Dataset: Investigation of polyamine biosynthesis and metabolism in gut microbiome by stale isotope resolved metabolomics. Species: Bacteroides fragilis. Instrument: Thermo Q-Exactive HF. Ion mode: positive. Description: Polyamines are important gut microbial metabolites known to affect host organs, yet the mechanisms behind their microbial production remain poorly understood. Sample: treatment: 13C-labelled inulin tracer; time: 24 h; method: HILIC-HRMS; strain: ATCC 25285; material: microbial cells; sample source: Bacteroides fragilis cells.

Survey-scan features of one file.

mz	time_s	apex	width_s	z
176.962	667	1.0e6	41	-
213.099	667	1.0e6	190	-
114.092	667	7.9e5	4	-
160.043	667	7.5e5	14	1
178.053	667	6.5e5	14	-
131.082	667	6.3e5	51	-
300.156	667	3.4e5	11	2
492.259	667	3.1e5	18	-
173.092	667	3.0e5	13	-
175.054	667	2.8e5	12	-
338.175	667	2.7e5	15	-
176.038	667	2.7e5	15	-
333.177	667	2.6e5	11	-
200.092	667	2.1e5	14	-
156.102	668	1.3e6	14	-
191.066	668	9.1e5	18	-
436.715	668	7.6e5	12	2
244.129	668	3.6e5	12	-
237.121	668	2.1e5	10	-
310.155	668	4.5e5	20	-
193.988	668	2.1e5	35	-
309.075	670	2.1e5	38	-
247.140	670	1.7e6	14	-
219.122	670	5.2e5	11	-
328.174	670	2.6e5	11	-
317.146	671	2.4e5	22	-
491.757	671	5.9e5	17	1
175.119	671	2.4e5	13	-
202.119	671	2.3e5	15	-
208.028	673	4.1e5	16	-
104.071	674	2.7e6	4	-
314.036	674	9.2e5	32	1
86.061	674	4.1e5	8	-
316.080	674	2.5e5	12	-
247.104	674	5.9e5	14	-
253.085	676	2.9e5	15	-
286.151	677	1.7e6	13	1
398.069	677	1.3e6	15	1
391.171	677	3.9e5	12	-
337.172	677	2.2e5	14	-
365.180	678	2.2e5	14	1
290.146	679	2.6e5	13	-
59.061	681	2.6e6	12	-
347.168	681	5.7e5	13	1
186.124	681	2.2e5	19	-
267.057	682	3.6e5	12	-
449.188	682	3.1e5	14	1
423.090	682	2.3e5	12	1
104.071	683	2.7e6	6	-
291.130	684	4.8e5	12	-
319.162	684	2.2e5	14	-
246.109	685	2.7e5	12	-
272.135	689	1.5e6	12	-
365.696	689	9.9e5	17	2
333.177	689	2.8e5	13	-
386.178	689	2.5e5	19	-
427.710	691	8.5e5	24	2
255.170	691	7.3e5	25	-
388.135	691	3.3e5	15	1
151.123	692	3.4e5	30	-
104.071	696	2.7e6	13	-
341.047	696	3.2e5	15	-
277.151	696	2.5e5	13	-
74.097	697	4.0e5	18	-
374.058	700	6.2e5	13	-
279.159	700	6.2e5	338	-
86.061	700	4.1e5	19	-
319.114	700	3.3e5	14	-
435.172	700	2.9e5	13	1
74.097	701	4.7e5	17	-
329.157	703	2.8e5	13	-
261.037	703	1.0e6	12	-
243.027	703	7.2e5	11	1
225.016	703	5.9e5	12	-
127.039	703	3.3e5	10	-
696.644	703	2.3e5	6	-
104.071	704	2.7e6	5	-
348.140	704	1.2e6	17	-
283.019	704	2.5e5	12	-
278.064	705	1.2e6	11	1
306.095	705	3.8e5	12	1
766.008	705	3.0e5	11	-
86.061	706	3.8e5	2	-
101.080	706	6.6e5	8	-
766.207	707	3.8e5	9	-
766.108	707	2.9e5	13	-
86.061	707	3.7e5	4	-
766.509	707	2.2e5	10	-
766.408	708	2.9e5	21	-
696.462	708	2.3e5	2	-
474.705	709	2.6e5	12	-
377.130	710	2.6e5	14	1
159.149	711	9.1e5	17	-
101.079	711	6.8e5	3	-
696.552	711	2.2e5	3	-
246.181	711	1.3e6	21	-
338.176	711	4.7e5	23	-
766.308	712	3.5e5	15	-
335.156	713	5.9e5	23	-
86.061	715	3.3e5	3	-
130.098	715	4.0e5	27	-
482.210	716	3.8e5	24	1
233.125	716	8.4e5	18	1
86.061	718	3.7e5	3	-
74.097	719	4.5e5	4	-
263.081	719	3.0e5	11	-
74.097	720	4.6e5	8	-
101.079	721	6.1e5	2	-
765.906	721	2.2e5	4	-
262.140	721	4.2e5	13	-
128.071	723	2.9e5	7	-
499.225	723	2.4e5	16	1
309.166	723	7.6e5	21	-
187.000	723	4.5e5	21	-
84.081	723	3.0e5	13	-
101.079	723	6.9e5	3	-
86.061	724	4.2e5	7	-
374.057	725	3.2e5	14	1
260.143	725	2.5e5	21	-
290.146	725	1.3e6	12	1
259.093	726	4.5e5	12	-
89.042	727	3.9e5	8	-
766.308	727	2.7e5	14	-
101.080	728	5.8e5	3	1
106.069	728	4.8e5	8	-
278.107	728	4.0e5	13	-
148.097	729	1.2e6	26	-
86.061	729	3.6e5	9	-
101.079	729	6.5e5	7	-
257.153	730	4.8e5	106	-
289.155	730	3.8e5	24	-
381.384	730	2.9e5	169	-
128.071	730	4.9e5	16	-
304.162	730	4.8e5	10	-
228.171	732	1.8e6	18	1
131.082	732	7.4e5	133	-
263.087	733	1.0e6	12	1
106.069	733	5.8e5	9	-
89.043	734	5.1e5	16	-
101.080	736	6.4e5	6	-
190.108	739	5.5e5	266	-
74.097	739	4.9e5	17	-
104.071	740	2.4e6	5	-
214.091	740	5.9e5	186	1
248.077	742	4.4e5	14	-
89.072	743	6.9e5	1	-
340.348	743	5.2e5	269	-
101.080	744	6.1e5	1	-
192.050	744	2.8e5	12	-
168.990	744	6.5e5	12	1
241.155	744	4.9e5	26	-
476.188	745	7.5e5	11	1
239.139	747	5.6e5	337	-
74.097	747	4.8e5	3	-
89.071	748	1.6e6	4	-
366.373	748	2.7e5	198	-
104.071	750	2.1e6	2	-
101.079	751	7.0e5	4	-
216.632	752	2.4e5	15	-
185.108	752	2.2e5	28	-
209.129	753	4.3e5	19	-
89.072	753	2.5e6	6	-
188.116	754	6.2e5	11	-
227.152	754	3.3e5	17	-
149.023	754	2.5e5	337	-
89.072	755	2.7e6	5	1
72.045	755	4.3e5	15	-
130.159	756	8.5e5	53	-
103.132	756	4.4e5	31	-
89.080	756	4.2e5	185	-
101.079	756	7.1e5	3	-
356.372	758	3.1e5	286	-
385.406	758	2.5e5	119	-
104.071	758	2.6e6	9	-
284.197	758	6.0e5	115	-
89.072	759	2.2e6	3	-
355.368	759	1.3e6	328	-
101.079	759	7.1e5	7	-
438.184	760	3.1e5	18	-
114.092	760	9.2e5	119	-
89.072	761	1.6e6	2	-
86.061	762	3.5e5	10	-
238.092	763	2.5e6	18	-
145.134	765	7.6e5	18	1
276.171	765	5.2e5	27	1
193.034	766	4.9e5	13	-
239.096	767	2.4e5	16	-
216.020	768	4.3e5	16	-
175.024	769	2.4e5	13	-
383.720	769	1.1e6	24	-
407.043	769	4.2e5	11	-
206.654	770	4.5e5	19	-
384.221	771	4.8e5	20	-
86.061	772	3.7e5	37	-
100.079	772	2.2e5	2	-
121.065	773	7.4e5	5	-
252.171	775	2.1e5	16	-
121.065	777	1.3e6	3	-
90.092	777	3.5e5	5	-
206.152	778	2.0e6	22	1
